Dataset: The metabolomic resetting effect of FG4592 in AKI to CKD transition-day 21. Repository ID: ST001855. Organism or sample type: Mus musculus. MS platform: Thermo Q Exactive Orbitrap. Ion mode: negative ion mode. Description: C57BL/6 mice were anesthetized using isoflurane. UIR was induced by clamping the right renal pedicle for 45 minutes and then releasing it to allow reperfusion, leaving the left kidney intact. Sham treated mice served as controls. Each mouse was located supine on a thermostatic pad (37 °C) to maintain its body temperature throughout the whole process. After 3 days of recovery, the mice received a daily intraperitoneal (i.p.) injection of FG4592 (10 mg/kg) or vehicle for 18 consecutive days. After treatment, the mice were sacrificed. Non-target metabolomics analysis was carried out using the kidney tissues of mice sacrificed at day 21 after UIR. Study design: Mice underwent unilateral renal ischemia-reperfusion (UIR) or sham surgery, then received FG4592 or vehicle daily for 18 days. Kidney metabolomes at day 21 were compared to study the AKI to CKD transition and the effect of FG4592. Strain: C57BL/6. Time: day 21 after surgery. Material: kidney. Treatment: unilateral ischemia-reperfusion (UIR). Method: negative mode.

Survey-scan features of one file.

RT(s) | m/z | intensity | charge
235 | 282.085 | 2.8e5 | 1
235 | 179.034 | 4.0e4 | -
237 | 116.070 | 5.7e5 | -
237 | 104.034 | 2.9e5 | -
237 | 142.050 | 2.8e5 | -
237 | 130.982 | 2.4e5 | -
237 | 144.065 | 1.9e5 | -
237 | 273.883 | 1.1e5 | -
237 | 114.055 | 9.9e4 | -
237 | 262.130 | 6.2e4 | -
237 | 235.953 | 6.0e4 | -
237 | 169.991 | 4.6e4 | -
238 | 112.984 | 4.3e5 | -
238 | 137.023 | 2.5e5 | -
238 | 117.018 | 2.4e5 | -
238 | 130.050 | 2.2e5 | -
239 | 196.909 | 4.7e4 | -
240 | 117.018 | 2.0e5 | -
240 | 187.108 | 4.9e4 | -
241 | 134.046 | 3.7e5 | -
241 | 117.018 | 2.4e5 | -
241 | 145.049 | 1.5e5 | -
241 | 96.968 | 1.2e5 | -
241 | 128.016 | 4.4e4 | -
242 | 134.893 | 6.4e5 | -
242 | 130.050 | 2.2e5 | -
242 | 196.903 | 1.3e5 | -
242 | 215.032 | 6.1e4 | -
242 | 126.000 | 5.1e4 | -
242 | 129.018 | 1.5e5 | -
243 | 112.984 | 4.0e5 | -
243 | 119.033 | 8.4e4 | -
244 | 327.218 | 3.8e4 | -
245 | 206.012 | 4.8e4 | -
246 | 151.025 | 3.7e5 | -
246 | 297.119 | 6.1e4 | -
246 | 134.046 | 4.2e5 | -
248 | 125.034 | 1.9e5 | 1
248 | 134.046 | 4.9e5 | -
249 | 117.018 | 2.1e5 | -
249 | 152.001 | 3.7e4 | -
249 | 112.984 | 4.2e5 | -
250 | 134.893 | 6.4e5 | -
250 | 137.023 | 2.4e5 | -
250 | 166.050 | 1.7e5 | -
250 | 127.014 | 1.4e5 | -
250 | 147.029 | 1.3e5 | -
250 | 219.077 | 4.2e4 | -
250 | 125.034 | 2.2e5 | -
251 | 202.108 | 2.1e5 | 1
251 | 293.115 | 4.2e4 | -
251 | 392.066 | 3.9e4 | -
251 | 292.141 | 7.7e5 | 1
251 | 255.881 | 3.5e4 | -
252 | 116.070 | 5.3e5 | -
252 | 112.984 | 4.2e5 | 1
252 | 130.050 | 2.3e5 | -
252 | 129.018 | 1.8e5 | -
252 | 113.023 | 1.2e5 | -
254 | 134.893 | 6.4e5 | -
254 | 117.018 | 2.4e5 | -
254 | 125.034 | 2.0e5 | -
254 | 144.065 | 1.9e5 | -
254 | 134.046 | 5.3e5 | -
254 | 137.023 | 2.4e5 | -
254 | 130.982 | 2.2e5 | -
254 | 115.039 | 1.2e5 | -
254 | 119.033 | 9.4e4 | -
254 | 326.111 | 4.8e4 | -
256 | 162.041 | 7.7e4 | -
257 | 134.046 | 4.9e5 | -
257 | 126.029 | 1.2e5 | -
259 | 144.065 | 1.8e5 | -
260 | 116.070 | 5.3e5 | -
260 | 112.984 | 4.0e5 | -
260 | 143.914 | 1.8e5 | -
260 | 173.986 | 1.5e5 | -
260 | 117.018 | 2.2e5 | -
261 | 104.034 | 2.7e5 | -
262 | 130.050 | 2.1e5 | -
263 | 112.984 | 4.3e5 | -
263 | 91.002 | 1.6e5 | -
263 | 262.130 | 1.0e5 | -
263 | 134.046 | 3.8e5 | -
263 | 145.049 | 1.4e5 | 1
263 | 147.029 | 1.3e5 | -
263 | 134.893 | 6.4e5 | -
263 | 130.050 | 2.1e5 | -
263 | 138.055 | 1.3e5 | -
263 | 360.072 | 9.2e4 | -
264 | 158.081 | 3.4e5 | -
264 | 117.018 | 2.3e5 | -
265 | 116.070 | 4.7e5 | -
265 | 224.056 | 3.5e4 | -
265 | 134.893 | 5.8e5 | -
265 | 151.025 | 3.4e5 | -
265 | 137.023 | 2.3e5 | -
266 | 144.065 | 1.8e5 | -
266 | 130.050 | 2.2e5 | -
267 | 104.034 | 2.5e5 | -
